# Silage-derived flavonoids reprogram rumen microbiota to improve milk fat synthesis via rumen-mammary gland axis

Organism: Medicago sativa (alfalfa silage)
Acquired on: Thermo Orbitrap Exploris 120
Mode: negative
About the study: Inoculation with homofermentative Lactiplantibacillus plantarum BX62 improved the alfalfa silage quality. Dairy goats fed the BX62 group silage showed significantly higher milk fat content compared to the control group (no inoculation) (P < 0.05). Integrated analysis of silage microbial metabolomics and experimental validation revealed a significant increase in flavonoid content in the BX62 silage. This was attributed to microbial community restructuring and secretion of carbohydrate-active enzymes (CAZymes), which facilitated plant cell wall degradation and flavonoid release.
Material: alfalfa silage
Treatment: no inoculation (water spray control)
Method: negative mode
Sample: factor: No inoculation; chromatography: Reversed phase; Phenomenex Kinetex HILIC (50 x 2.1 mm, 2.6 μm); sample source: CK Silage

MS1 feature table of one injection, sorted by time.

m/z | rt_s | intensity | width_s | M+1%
141.016 | 208 | 1.1e6 | 15 | -
639.264 | 208 | 9.5e5 | 2 | -
697.178 | 209 | 7.0e6 | 3 | 36
711.154 | 209 | 2.9e6 | 3 | 33
406.071 | 209 | 2.3e6 | 4 | 39
405.200 | 209 | 2.3e6 | 4 | 54
585.065 | 209 | 1.7e6 | 2 | -
614.264 | 209 | 1.7e6 | 2 | 87
502.112 | 209 | 1.3e6 | 5 | -
523.086 | 209 | 1.3e6 | 2 | -
425.198 | 209 | 1.3e6 | 9 | -
487.705 | 209 | 1.2e6 | 3 | -
769.363 | 209 | 1.0e6 | 9 | -
539.081 | 209 | 6.3e6 | 3 | 30
631.273 | 209 | 5.9e6 | 4 | 42
392.073 | 209 | 5.7e6 | 4 | 38
348.034 | 209 | 4.5e6 | 3 | 19
685.211 | 209 | 4.3e6 | 3 | 38
412.208 | 209 | 3.9e6 | 3 | 48
375.034 | 209 | 2.6e6 | 3 | -
655.287 | 209 | 2.3e6 | 3 | 77
575.128 | 209 | 2.0e6 | 3 | 40
419.198 | 209 | 2.0e6 | 3 | 52
522.102 | 209 | 1.9e6 | 3 | -
133.029 | 209 | 1.7e6 | 3 | -
389.050 | 209 | 1.6e6 | 3 | -
589.262 | 209 | 1.6e6 | 2 | -
331.153 | 209 | 1.3e6 | 3 | -
997.200 | 209 | 1.3e6 | 2 | -
334.111 | 209 | 1.1e6 | 4 | -
870.824 | 209 | 1.1e6 | 3 | -
661.249 | 209 | 1.0e6 | 4 | -
627.137 | 209 | 6.8e6 | 3 | 41
525.138 | 209 | 6.7e6 | 2 | 30
569.070 | 209 | 5.7e6 | 2 | 27
811.185 | 209 | 4.6e6 | 2 | 53
529.169 | 209 | 4.0e6 | 3 | 34
599.196 | 209 | 4.0e6 | 3 | 35
536.118 | 209 | 2.1e6 | 3 | -
550.251 | 209 | 1.4e6 | 3 | -
321.016 | 209 | 1.4e6 | 3 | -
435.092 | 209 | 1.2e6 | 2 | -
477.221 | 209 | 1.0e6 | 5 | -
627.242 | 209 | 9.6e5 | 2 | -
207.065 | 210 | 6.8e6 | 3 | -
447.222 | 210 | 3.1e6 | 3 | -
177.055 | 210 | 2.8e6 | 2 | -
694.301 | 210 | 2.7e6 | 1 | 74
569.265 | 210 | 2.2e6 | 3 | 74
253.143 | 210 | 2.0e6 | 20 | -
451.068 | 210 | 1.7e6 | 5 | -
561.114 | 210 | 1.5e6 | 3 | -
681.382 | 210 | 1.3e6 | 3 | -
596.160 | 210 | 1.0e6 | 3 | -
698.806 | 210 | 9.3e5 | 3 | -
799.207 | 210 | 9.2e5 | 1 | -
283.024 | 210 | 6.2e6 | 4 | -
507.243 | 210 | 5.8e6 | 3 | -
1103.561 | 210 | 4.6e6 | 3 | 67
544.249 | 210 | 3.8e6 | 3 | 61
483.198 | 210 | 3.4e6 | 3 | -
331.174 | 210 | 2.8e6 | 3 | -
950.358 | 210 | 2.1e6 | 3 | 107
470.232 | 210 | 2.0e6 | 3 | 36
1104.064 | 210 | 1.8e6 | 2 | 171
1096.535 | 210 | 1.8e6 | 1 | 75
971.480 | 210 | 1.3e6 | 8 | 91
587.247 | 210 | 1.2e6 | 3 | -
483.306 | 210 | 9.5e5 | 3 | -
197.008 | 210 | 5.6e6 | 5 | -
1089.506 | 210 | 5.4e6 | 3 | 58
437.049 | 210 | 2.9e6 | 4 | 24
943.175 | 210 | 1.7e6 | 6 | 55
943.330 | 210 | 1.5e6 | 2 | 81
633.286 | 210 | 1.0e6 | 3 | -
631.107 | 211 | 3.6e6 | 4 | -
301.070 | 211 | 2.6e6 | 3 | -
1030.520 | 211 | 2.3e6 | 3 | 111
1023.486 | 211 | 2.0e6 | 3 | 97
259.118 | 211 | 1.7e6 | 4 | -
1127.226 | 211 | 1.5e6 | 3 | 55
353.102 | 211 | 1.1e6 | 3 | -
638.303 | 211 | 1.1e6 | 5 | -
777.294 | 211 | 1.0e6 | 2 | -
935.352 | 211 | 9.8e5 | 3 | -
287.185 | 211 | 5.3e6 | 4 | 14
347.087 | 211 | 4.6e6 | 4 | -
673.283 | 211 | 3.4e6 | 4 | 44
889.287 | 211 | 3.2e6 | 2 | 51
197.117 | 211 | 3.0e6 | 4 | -
942.459 | 211 | 2.8e6 | 3 | 94
373.185 | 211 | 2.5e6 | 13 | -
493.254 | 211 | 2.4e6 | 5 | 61
957.465 | 211 | 1.9e6 | 2 | -
377.171 | 211 | 1.7e6 | 10 | -
675.298 | 211 | 1.7e6 | 3 | -
496.217 | 211 | 1.7e6 | 3 | -
416.226 | 211 | 1.7e6 | 3 | -
415.232 | 211 | 1.7e6 | 13 | -
749.169 | 211 | 1.6e6 | 3 | -
